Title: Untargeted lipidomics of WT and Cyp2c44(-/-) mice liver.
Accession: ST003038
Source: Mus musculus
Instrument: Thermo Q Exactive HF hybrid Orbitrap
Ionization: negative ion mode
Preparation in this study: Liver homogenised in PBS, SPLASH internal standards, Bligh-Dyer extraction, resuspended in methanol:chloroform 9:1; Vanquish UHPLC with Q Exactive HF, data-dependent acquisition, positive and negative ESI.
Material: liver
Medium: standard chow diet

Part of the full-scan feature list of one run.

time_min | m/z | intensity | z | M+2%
0.27 | 329.270 | 6.6e5 | 1 | -
0.27 | 481.354 | 5.3e5 | 1 | -
0.27 | 403.307 | 4.9e5 | 1 | -
0.27 | 375.276 | 3.5e5 | - | -
0.27 | 309.281 | 3.0e5 | 1 | -
0.27 | 231.175 | 2.8e5 | - | -
0.27 | 330.241 | 2.4e5 | - | -
0.27 | 401.291 | 2.2e5 | - | -
0.27 | 230.163 | 2.2e5 | - | -
0.27 | 288.231 | 1.7e5 | - | -
0.27 | 399.276 | 1.4e5 | - | -
0.27 | 319.229 | 1.3e5 | - | -
0.29 | 255.249 | 1.6e5 | - | -
0.29 | 343.177 | 1.3e5 | - | -
0.29 | 371.208 | 1.1e5 | - | -
0.30 | 291.160 | 4.0e5 | - | -
0.30 | 343.213 | 3.8e5 | - | -
0.30 | 203.144 | 3.4e5 | - | -
0.30 | 339.145 | 1.8e5 | - | -
0.30 | 447.312 | 1.7e5 | - | -
0.30 | 325.130 | 1.6e5 | - | -
0.30 | 493.318 | 1.5e5 | - | -
0.30 | 249.077 | 1.2e5 | - | -
0.30 | 311.187 | 1.1e5 | - | -
0.32 | 285.207 | 1.2e6 | - | -
0.32 | 313.239 | 9.3e5 | - | -
0.32 | 241.217 | 7.9e5 | - | -
0.32 | 261.150 | 7.1e5 | - | -
0.32 | 271.228 | 6.8e5 | - | -
0.32 | 311.224 | 6.0e5 | - | -
0.32 | 301.203 | 5.6e5 | - | -
0.32 | 287.223 | 5.4e5 | - | -
0.32 | 289.130 | 4.6e5 | - | -
0.32 | 283.192 | 4.6e5 | - | -
0.32 | 302.242 | 4.6e5 | - | -
0.32 | 259.119 | 3.9e5 | - | -
0.32 | 255.197 | 3.8e5 | - | -
0.32 | 269.103 | 3.8e5 | - | -
0.32 | 299.223 | 3.7e5 | - | -
0.32 | 301.130 | 3.5e5 | - | -
0.32 | 345.156 | 3.4e5 | - | -
0.32 | 329.234 | 3.3e5 | - | -
0.32 | 325.203 | 3.3e5 | - | -
0.32 | 227.165 | 2.9e5 | - | -
0.32 | 299.114 | 2.8e5 | - | -
0.32 | 331.250 | 2.6e5 | - | -
0.32 | 345.229 | 2.5e5 | - | -
0.32 | 359.208 | 2.5e5 | 1 | -
0.32 | 463.343 | 2.4e5 | - | -
0.32 | 479.338 | 2.3e5 | - | -
0.32 | 495.333 | 2.3e5 | - | -
0.32 | 225.186 | 2.2e5 | - | -
0.32 | 357.192 | 2.0e5 | - | -
0.32 | 281.176 | 1.9e5 | - | -
0.32 | 315.182 | 1.8e5 | - | -
0.32 | 347.172 | 1.8e5 | - | -
0.32 | 261.134 | 1.7e5 | - | -
0.32 | 226.117 | 1.6e5 | - | -
0.32 | 210.090 | 1.6e5 | - | -
0.32 | 333.156 | 1.6e5 | - | -
0.32 | 375.203 | 1.5e5 | - | -
0.32 | 305.125 | 1.5e5 | - | -
0.32 | 371.172 | 1.5e5 | - | -
0.32 | 284.200 | 1.5e5 | - | -
0.32 | 291.146 | 1.5e5 | - | -
0.32 | 208.106 | 1.5e5 | - | -
0.32 | 355.177 | 1.5e5 | - | -
0.32 | 243.160 | 1.4e5 | - | -
0.32 | 237.186 | 1.4e5 | - | -
0.32 | 315.109 | 1.4e5 | - | -
0.32 | 213.186 | 1.4e5 | - | -
0.32 | 255.310 | 1.3e5 | - | -
0.32 | 277.130 | 1.3e5 | - | -
0.32 | 317.197 | 1.3e5 | - | -
0.32 | 220.148 | 1.3e5 | - | -
0.32 | 345.120 | 1.2e5 | - | -
0.32 | 261.098 | 1.2e5 | - | -
0.32 | 403.234 | 1.2e5 | - | -
0.32 | 401.182 | 1.2e5 | - | -
0.34 | 327.218 | 6.0e5 | - | -
0.34 | 235.098 | 4.7e5 | - | -
0.34 | 293.213 | 4.2e5 | 1 | -
0.34 | 255.160 | 3.3e5 | - | -
0.34 | 317.161 | 3.0e5 | - | -
0.34 | 245.155 | 2.5e5 | - | -
0.34 | 210.122 | 1.9e5 | - | -
0.34 | 309.171 | 1.8e5 | - | -
0.34 | 239.202 | 1.7e5 | - | -
0.34 | 357.229 | 1.2e5 | - | -
0.34 | 317.176 | 1.1e5 | - | -
0.36 | 473.283 | 3.6e5 | - | -
0.36 | 303.219 | 1.7e5 | - | -
0.36 | 341.161 | 1.6e5 | - | -
0.36 | 385.188 | 1.2e5 | - | -
0.36 | 223.170 | 1.2e5 | - | -
0.38 | 309.208 | 4.0e5 | - | -
0.38 | 321.171 | 2.2e5 | - | -
0.38 | 212.093 | 1.9e5 | - | -
0.38 | 299.260 | 1.8e5 | - | -
0.38 | 285.171 | 1.7e5 | - | -
0.38 | 463.307 | 1.5e5 | - | -
0.38 | 319.192 | 1.5e5 | - | -
0.38 | 225.223 | 1.4e5 | - | -
0.38 | 369.156 | 1.3e5 | - | -
0.38 | 259.082 | 1.3e5 | - | -
0.38 | 206.095 | 1.2e5 | - | -
0.38 | 1105.968 | 1.1e5 | - | -
0.40 | 305.176 | 1.2e6 | 1 | -
0.40 | 205.124 | 7.1e5 | 1 | -
0.40 | 227.093 | 5.8e5 | - | -
0.40 | 315.255 | 4.7e5 | - | -
0.40 | 253.145 | 3.9e5 | - | -
0.40 | 233.118 | 3.5e5 | - | -
0.40 | 287.114 | 3.3e5 | - | -
0.40 | 241.145 | 3.3e5 | - | -
0.40 | 313.166 | 2.7e5 | - | -
0.40 | 239.165 | 2.6e5 | - | -
0.40 | 259.134 | 2.4e5 | - | -
0.40 | 303.146 | 2.4e5 | - | -
0.40 | 297.171 | 2.3e5 | - | -
0.40 | 271.192 | 2.2e5 | - | -
0.40 | 226.055 | 1.7e5 | - | -
0.40 | 287.187 | 1.7e5 | - | -
0.40 | 277.109 | 1.6e5 | - | -
0.40 | 231.124 | 1.6e5 | - | -
0.40 | 339.182 | 1.4e5 | - | -
0.40 | 233.082 | 1.4e5 | - | -
0.40 | 272.231 | 1.2e5 | - | -
0.40 | 273.208 | 1.2e5 | - | -
0.40 | 307.120 | 1.2e5 | - | -
0.40 | 247.119 | 1.2e5 | - | -
0.40 | 289.093 | 1.2e5 | - | -
0.40 | 248.143 | 1.1e5 | - | -
0.40 | 327.109 | 1.1e5 | - | -
0.40 | 341.125 | 1.1e5 | - | -
0.42 | 239.129 | 1.1e6 | - | -
0.42 | 223.098 | 1.1e6 | 1 | -
0.42 | 211.098 | 1.0e6 | 1 | -
0.42 | 233.155 | 1.0e6 | - | -
0.42 | 213.113 | 9.3e5 | 1 | -
0.42 | 312.232 | 7.6e5 | - | -
0.42 | 219.103 | 7.5e5 | 1 | 18
0.42 | 201.077 | 6.6e5 | - | -
0.42 | 253.109 | 6.6e5 | - | -
0.42 | 213.078 | 6.4e5 | - | -
0.42 | 239.093 | 6.4e5 | - | -
0.42 | 269.249 | 5.6e5 | - | -
0.42 | 205.108 | 5.5e5 | - | -
0.42 | 215.093 | 5.5e5 | - | -
0.42 | 251.129 | 5.3e5 | - | -
0.42 | 201.113 | 5.3e5 | - | -
0.42 | 281.140 | 5.3e5 | 1 | -
0.42 | 219.139 | 5.3e5 | 1 | -
0.42 | 205.087 | 5.2e5 | - | -
0.42 | 314.247 | 5.1e5 | - | -
0.42 | 206.131 | 5.0e5 | - | -
0.42 | 263.129 | 4.9e5 | - | -
0.42 | 267.124 | 4.7e5 | - | -
0.42 | 215.144 | 4.7e5 | - | -
0.42 | 271.119 | 4.6e5 | - | -
0.42 | 210.126 | 4.5e5 | - | -
0.42 | 237.150 | 4.4e5 | 1 | -
0.42 | 269.140 | 4.3e5 | - | -
0.42 | 241.181 | 4.1e5 | - | -
0.42 | 211.062 | 4.1e5 | - | -
0.42 | 273.186 | 4.0e5 | - | -
0.42 | 313.130 | 3.9e5 | - | -
0.42 | 257.139 | 3.9e5 | - | -
0.42 | 257.239 | 3.8e5 | - | -
0.42 | 298.247 | 3.8e5 | - | -
0.42 | 203.108 | 3.8e5 | - | -
0.42 | 273.135 | 3.7e5 | - | -
0.42 | 213.150 | 3.6e5 | - | -
0.42 | 249.113 | 3.5e5 | - | -
0.42 | 217.072 | 3.5e5 | - | -
0.42 | 311.151 | 3.1e5 | - | -
0.42 | 267.233 | 3.1e5 | - | -
0.42 | 296.232 | 2.9e5 | - | -
0.42 | 207.066 | 2.8e5 | - | -
0.42 | 251.166 | 2.8e5 | - | -
0.42 | 219.088 | 2.7e5 | - | -
0.42 | 331.140 | 2.7e5 | - | -
0.42 | 243.087 | 2.7e5 | - | -
0.42 | 205.160 | 2.6e5 | - | -
0.42 | 310.216 | 2.6e5 | - | -
0.42 | 217.108 | 2.6e5 | - | -
0.42 | 299.187 | 2.5e5 | - | -
0.42 | 245.103 | 2.5e5 | - | -
0.42 | 415.322 | 2.4e5 | - | -
0.42 | 279.161 | 2.4e5 | - | -
0.42 | 293.140 | 2.3e5 | - | -
0.42 | 287.150 | 2.3e5 | - | -
0.42 | 331.177 | 2.3e5 | - | -
0.42 | 343.140 | 2.3e5 | - | -
0.42 | 220.111 | 2.2e5 | - | -
0.42 | 341.197 | 2.2e5 | - | -
0.42 | 251.202 | 2.1e5 | - | -
0.42 | 311.114 | 2.1e5 | - | -
0.42 | 301.166 | 2.1e5 | - | -
0.42 | 257.191 | 2.0e5 | - | -
